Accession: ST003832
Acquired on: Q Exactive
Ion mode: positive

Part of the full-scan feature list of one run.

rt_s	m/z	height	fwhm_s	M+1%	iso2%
688	222.108	9.6e4	15	-	-
688	241.056	9.1e4	19	-	-
688	138.091	5.7e4	501	-	-
688	262.139	5.1e4	13	-	-
690	827.921	3.2e5	30	170	-
690	472.074	1.9e5	16	-	-
690	203.150	1.3e5	19	-	-
690	831.756	1.2e5	27	-	-
690	290.145	1.1e5	13	-	-
690	365.068	1.1e5	15	-	-
690	617.696	8.3e4	15	-	-
690	429.036	8.1e4	39	-	-
690	829.089	7.9e4	15	-	-
690	149.064	6.8e4	21	-	-
690	193.143	6.2e4	233	-	-
690	414.951	5.5e4	27	-	-
691	709.646	4.1e5	21	-	-
691	621.317	3.9e5	18	-	-
691	621.442	3.3e5	13	-	-
691	621.568	2.5e5	18	-	-
691	621.192	2.4e5	13	56	-
691	827.754	1.9e5	25	-	-
691	287.087	1.1e5	15	-	-
691	766.928	8.7e4	15	-	-
691	831.588	8.7e4	13	-	-
691	766.774	8.3e4	15	-	-
691	621.067	8.1e4	21	-	-
691	78.896	5.5e4	25	-	-
691	78.881	5.2e4	22	-	-
693	363.150	1.4e5	13	-	-
693	226.180	1.3e5	446	-	-
693	830.340	1.2e5	15	-	-
693	350.155	1.2e5	13	-	-
693	631.169	1.1e5	12	-	-
693	621.819	1.1e5	15	-	-
693	405.022	8.4e4	18	-	-
693	158.045	6.7e4	16	-	-
694	343.053	2.5e5	15	-	-
694	404.025	8.6e4	16	-	-
694	228.123	6.7e4	57	-	-
696	994.107	1.4e5	24	-	-
696	993.103	9.1e4	27	-	-
696	350.072	4.8e4	24	-	-
697	263.087	1.1e5	17	-	-
697	446.022	9.3e4	24	-	-
697	208.045	6.7e4	23	-	-
697	336.055	5.0e4	21	-	-
697	177.087	5.0e4	33	-	-
699	249.071	9.6e4	27	-	-
699	712.790	9.1e4	44	-	-
699	225.072	8.2e4	20	-	-
699	469.000	7.7e4	25	-	-
699	362.082	5.4e4	15	-	-
700	447.018	4.2e5	39	13	-
700	252.993	3.6e5	21	-	-
700	712.504	1.9e5	35	-	-
700	330.029	1.3e5	26	-	-
700	994.306	7.5e4	31	-	-
702	181.008	3.9e5	20	-	-
702	462.992	1.7e5	17	19	-
702	746.098	8.1e4	14	-	-
702	268.967	6.2e4	23	-	-
702	996.705	5.2e4	33	-	-
703	482.997	9.7e4	20	-	-
703	623.191	4.8e4	21	-	-
705	246.985	4.9e5	17	8	7
705	645.130	9.9e4	14	34	-
705	308.108	9.1e4	15	-	-
705	196.982	5.9e4	24	-	-
705	395.085	5.8e4	12	-	-
705	131.047	5.7e4	39	-	-
705	212.105	5.0e4	12	-	-
706	338.071	2.6e5	15	10	-
706	234.077	2.0e5	24	-	-
706	343.084	1.6e5	12	-	-
706	362.062	1.5e5	12	15	-
706	245.027	1.1e5	12	-	-
706	232.043	8.9e4	17	-	-
706	311.112	8.8e4	17	-	-
706	230.027	5.3e4	17	-	-
708	345.042	2.9e5	9	12	-
708	261.071	1.3e5	14	-	-
708	361.016	5.7e4	8	-	-
709	238.038	1.6e5	12	-	-
709	623.442	7.7e4	21	-	-
709	389.011	7.2e4	9	-	-
711	373.037	4.1e5	20	14	-
711	712.218	2.2e5	35	-	-
711	344.108	6.7e4	14	-	-
711	250.051	5.4e4	23	-	-
712	657.123	1.0e5	24	-	-
714	712.075	1.6e5	29	-	-
714	831.088	9.3e4	32	-	-
714	172.024	6.9e4	18	-	-
715	333.045	2.7e5	21	-	-
715	712.361	2.6e5	29	-	-
715	164.103	2.4e5	26	-	-
715	830.922	1.3e5	50	-	-
715	613.106	1.2e5	15	-	-
715	641.149	1.0e5	18	-	-
715	828.922	8.3e4	11	-	-
715	831.255	7.1e4	21	-	-
715	996.504	6.4e4	41	-	-
715	623.317	6.2e4	32	-	-
717	669.078	3.5e5	17	28	50
717	231.043	1.4e5	18	-	-
717	310.086	1.4e5	15	-	-
717	651.114	1.3e5	18	30	22
717	484.116	1.3e5	14	-	-
717	618.162	1.1e5	14	-	-
717	613.200	8.3e4	15	-	-
717	185.038	6.1e4	17	-	-
717	824.245	5.9e4	14	-	-
717	70.570	5.3e4	15	-	-
718	351.055	2.5e5	18	16	-
718	195.025	1.6e5	15	-	-
718	221.113	1.1e5	31	-	-
718	175.181	9.5e4	44	-	-
720	270.148	3.2e5	29	11	-
720	248.076	2.8e5	12	10	-
720	123.040	1.9e5	390	-	-
720	117.114	1.3e5	18	-	-
720	712.647	1.1e5	30	-	-
720	157.170	9.6e4	111	-	-
720	100.112	8.8e4	407	-	-
720	278.087	8.7e4	15	-	-
720	236.051	8.3e4	17	-	-
720	308.082	7.9e4	14	-	-
720	340.027	7.5e4	38	-	-
720	324.085	7.3e4	17	-	-
720	454.097	7.1e4	12	-	-
720	89.107	6.8e4	21	-	-
720	259.092	6.2e4	12	-	-
720	311.094	6.0e4	42	-	-
720	212.085	5.5e4	55	-	-
720	831.423	5.3e4	18	-	-
720	156.991	5.2e4	15	-	-
722	590.089	6.0e4	15	48	-
723	612.126	1.7e5	18	-	-
723	207.109	6.5e4	21	-	-
723	306.075	6.3e4	21	-	-
723	270.058	5.2e4	11	-	-
725	556.137	7.5e4	15	-	-
726	322.069	9.0e4	15	-	-
728	263.087	4.0e5	15	10	-
728	245.077	1.5e5	14	-	-
729	507.942	1.0e5	18	45	-
731	485.972	5.5e5	17	14	-
731	249.072	2.3e5	14	-	-
731	548.970	2.0e5	17	35	12
731	547.972	2.0e5	17	-	-
731	428.083	1.5e5	23	16	-
731	506.944	1.2e5	18	-	-
731	201.039	1.1e5	17	-	-
731	523.972	8.8e4	15	-	-
731	711.125	8.0e4	15	-	-
731	524.970	7.3e4	20	34	-
732	507.956	9.9e4	31	-	-
732	338.064	9.3e4	11	-	-
732	323.058	9.0e4	14	-	-
732	464.096	6.4e4	35	-	-
732	445.028	6.1e4	18	-	-
732	194.016	4.8e4	12	-	-
734	444.031	2.8e5	20	-	-
734	274.055	1.4e5	12	-	-
734	215.081	1.0e5	11	-	-
734	363.050	7.2e4	15	-	-
735	506.958	1.5e5	28	-	-
735	447.021	7.2e4	18	-	-
737	416.985	1.9e5	32	-	-
737	189.160	1.5e5	23	12	-
737	142.939	6.5e4	15	-	-
737	292.982	6.3e4	14	-	-
738	389.032	1.7e5	14	17	-
738	310.008	1.2e5	14	-	-
738	314.964	4.9e4	12	-	-
742	384.077	2.8e5	17	14	-
745	215.016	5.1e4	17	-	-
746	341.003	6.2e4	25	-	-
748	483.992	3.5e5	20	-	-
748	176.139	9.2e4	108	-	-
748	584.019	5.5e4	19	-	-
749	484.989	2.6e5	20	-	-
749	606.084	8.9e4	14	37	-
749	830.423	5.1e4	8	-	-
751	369.249	1.7e5	25	20	-
751	485.986	1.6e5	19	13	-
751	505.959	6.6e4	23	-	-
751	115.087	6.3e4	23	-	-
752	133.097	4.6e5	20	6	-
752	116.071	2.6e5	23	-	-
757	438.182	9.6e4	14	-	-
759	292.988	6.6e4	22	-	-
759	369.088	5.4e4	15	-	-
760	148.061	5.5e5	17	5	-
760	159.040	2.1e5	12	-	-
760	288.082	2.1e5	14	12	-
760	350.056	2.0e5	19	-	-
760	289.066	1.9e5	14	15	-
760	188.055	1.5e5	28	-	-
760	476.198	9.5e4	14	-	-
760	245.077	8.6e4	14	-	-
760	655.143	8.1e4	12	32	-
760	384.053	5.3e4	28	-	-
760	185.056	5.2e4	15	-	-
760	598.075	5.2e4	12	-	-
760	394.193	4.8e4	17	-	-
762	307.089	2.9e5	15	-	-
762	329.070	1.3e5	17	-	-
762	70.350	1.3e5	12	-	-
762	649.134	1.2e5	11	24	-
762	88.039	1.1e5	12	-	-
762	306.111	6.8e4	14	-	-
762	392.082	5.6e4	17	-	-
763	351.150	3.3e5	14	-	-
763	364.146	3.0e5	14	10	-
763	539.163	1.4e5	15	23	-
763	409.156	1.1e5	15	-	-
763	136.039	4.9e4	15	-	-
763	425.151	4.9e4	15	-	-
765	367.093	1.4e5	158	-	-
765	461.358	5.0e4	43	-	-
769	144.102	2.8e5	23	9	-
769	407.985	8.8e4	34	-	-
769	199.143	7.0e4	23	-	-
771	424.101	2.2e5	14	15	-
771	218.988	9.2e4	16	-	-
777	328.057	1.7e5	14	11	-
777	331.061	7.9e4	14	-	-
779	84.044	5.8e4	23	-	-
779	255.097	5.1e4	59	-	-
780	177.033	5.4e4	16	-	-
786	526.998	3.1e5	22	12	29
786	548.965	1.8e5	22	28	36
786	570.947	4.9e4	25	-	-
790	988.586	5.4e4	26	-	-
791	523.998	1.5e5	28	26	-
793	598.068	5.7e4	17	47	-
793	155.056	5.3e4	99	-	-
794	363.055	7.7e4	17	-	-
796	385.037	6.8e4	16	-	-
796	405.969	6.4e4	20	-	-
797	373.037	7.0e4	19	-	-
799	988.470	4.9e4	28	-	-
800	368.082	1.0e5	17	14	-
804	499.002	6.3e4	42	-	-
805	177.087	7.9e4	34	-	-
810	857.468	5.3e4	46	-	-
813	246.181	4.5e5	20	12	-
813	104.071	2.7e5	191	-	-
813	127.062	1.9e5	159	-	-
813	177.109	9.6e4	22	-	-
813	90.094	9.5e4	20	-	-
814	154.124	2.6e5	20	-	-
814	137.117	9.6e4	19	-	-
814	129.102	8.2e4	28	-	-
814	154.130	7.1e4	22	-	-
814	84.081	5.0e4	22	-	-
816	199.091	1.3e5	19	-	-
818	136.100	1.0e5	20	-	-
818	366.214	6.5e4	20	-	-
818	779.881	5.6e4	45	-	-
819	714.725	1.2e5	20	-	-
819	714.558	8.5e4	37	-	-
824	779.699	6.7e4	22	-	-
824	857.368	5.8e4	37	-	-
825	714.892	6.8e4	39	-	-
827	190.050	5.3e4	221	-	-
828	101.071	1.6e5	110	-	-
828	714.641	1.3e5	22	-	-
828	234.982	8.4e4	16	-	-
828	779.426	7.3e4	43	-	-
830	779.517	8.4e4	25	-	-
830	714.474	8.3e4	9	99	-
833	360.032	9.7e4	14	-	-
833	70.065	9.0e4	9	-	-
833	129.056	6.5e4	108	-	-
833	367.134	5.9e4	12	-	-
835	714.975	8.5e4	19	-	-
835	336.055	5.4e4	28	-	-
835	388.022	5.0e4	15	-	-
836	366.040	1.7e5	15	13	-
836	304.066	1.4e5	15	-	-
838	175.109	1.9e5	9	-	-
838	857.568	5.0e4	29	-	-
839	185.117	9.8e4	17	-	-
841	83.060	2.2e5	76	-	-
841	175.106	6.8e4	26	-	-
842	70.065	2.3e5	28	-	-
842	558.002	1.6e5	23	29	-
842	779.700	7.4e4	18	-	-
844	130.098	2.5e5	28	-	-
844	175.125	2.2e5	28	-	-
844	175.057	1.6e5	14	-	-
844	138.105	1.0e5	11	-	-
844	116.071	9.4e4	37	-	-
844	175.182	8.8e4	14	-	-
844	779.608	8.4e4	49	-	-
844	779.790	7.3e4	31	-	-
844	710.076	6.5e4	18	-	-
844	579.971	5.6e4	12	46	-
844	560.994	5.2e4	21	-	-
844	175.090	4.8e4	404	-	-
845	158.092	3.9e5	23	9	-
845	75.075	1.1e5	12	-	-
845	779.334	5.5e4	25	-	-
845	537.166	4.8e4	45	-	-
847	175.111	3.1e5	20	-	-
847	175.112	2.9e5	18	-	-
847	175.180	1.6e5	26	-	-
847	187.131	9.5e4	28	-	-
847	157.109	6.9e4	23	-	-
847	253.096	6.8e4	26	-	-
847	386.206	6.2e4	18	-	-
847	381.220	5.4e4	14	-	-
847	186.134	5.2e4	23	-	-
847	371.212	5.2e4	17	-	-
847	263.104	5.1e4	20	-	-
847	213.075	5.0e4	18	-	-
848	184.130	3.3e5	28	-	-
848	219.083	2.4e5	21	-	-
848	229.091	1.1e5	25	-	-
848	238.115	7.4e4	23	-	-
848	219.189	6.3e4	88	-	-
848	185.063	5.3e4	28	-	-
850	175.059	1.4e5	15	-	-
850	185.059	6.9e4	20	-	-
850	175.131	6.7e4	28	-	-
851	207.109	2.9e5	21	-	-
851	175.129	1.6e5	26	-	-
851	185.136	1.5e5	26	-	-
851	167.104	1.2e5	26	-	-
851	185.139	8.2e4	21	-	-
853	185.120	1.3e5	23	-	-
855	218.186	4.9e5	94	-	-
855	138.105	1.3e5	17	-	-
855	185.193	6.8e4	28	-	-
855	97.991	5.3e4	363	-	-
856	179.035	7.3e4	74	-	-
858	185.134	1.3e5	31	-	-
858	714.642	8.0e4	9	-	-
870	349.040	1.2e5	20	-	-
872	366.066	2.1e5	20	15	-
872	175.113	6.6e4	9	-	-
873	371.021	1.3e5	23	18	-
875	218.988	5.0e4	29	-	-
887	539.993	1.1e5	45	32	-
907	72.081	5.4e5	19	-	-
907	128.954	2.7e5	77	-	-
907	88.076	2.1e5	93	-	-
924	83.060	1.7e5	253	-	-
926	164.067	2.0e5	393	-	-
934	257.932	6.4e4	20	-	-
938	117.043	7.2e4	51	-	-
946	142.948	8.2e4	292	-	-
951	72.081	5.6e5	31	-	-
951	128.954	3.0e5	36	-	-
951	116.045	2.4e5	42	-	-
951	228.196	2.4e5	522	-	-
951	172.133	2.2e5	410	-	-
951	134.056	1.9e5	48	-	-
951	135.053	5.5e4	51	-	-
951	89.071	5.3e4	84	-	-
951	241.154	5.2e4	261	-	-
954	139.018	8.2e4	281	-	-
957	128.954	3.3e5	16	-	-
973	163.071	1.7e5	180	-	-
973	277.199	5.2e4	253	-	-
987	276.195	2.3e5	441	-	-
987	102.128	1.4e5	126	-	-
994	72.081	4.9e5	16	-	-
994	104.071	1.6e5	9	-	-
996	176.103	1.6e5	33	9	-
1002	128.954	3.0e5	17	-	-
1010	274.994	6.4e4	157	-	-
1019	176.139	5.4e4	90	-	-
1024	146.980	3.6e5	180	-	-
1024	367.093	6.5e4	92	-	-
1025	104.071	1.6e5	87	-	-
1025	139.018	8.0e4	90	-	-
1025	270.148	5.3e4	89	-	-
1027	164.103	2.1e5	50	-	-
1035	135.076	1.5e5	9	-	-
1039	72.081	4.6e5	11	-	-
1046	375.937	6.6e4	200	-	-
1049	103.955	6.2e4	214	-	-
1050	128.954	4.4e5	16	-	-
1050	351.937	9.8e4	171	19	-
1056	179.035	9.9e4	73	-	-
1067	105.066	6.4e4	40	-	-
1073	297.960	7.1e4	132	-	-
1075	197.017	8.0e4	160	-	-
1080	143.040	1.1e5	146	-	-
1080	273.960	5.9e4	99	-	-
1081	374.903	1.1e5	103	-	-
1084	144.928	1.9e5	53	-	-
1084	296.926	8.1e4	39	-	-
1086	186.944	1.3e5	33	12	13
1086	202.922	7.0e4	34	-	-
1086	164.930	6.9e4	53	-	-
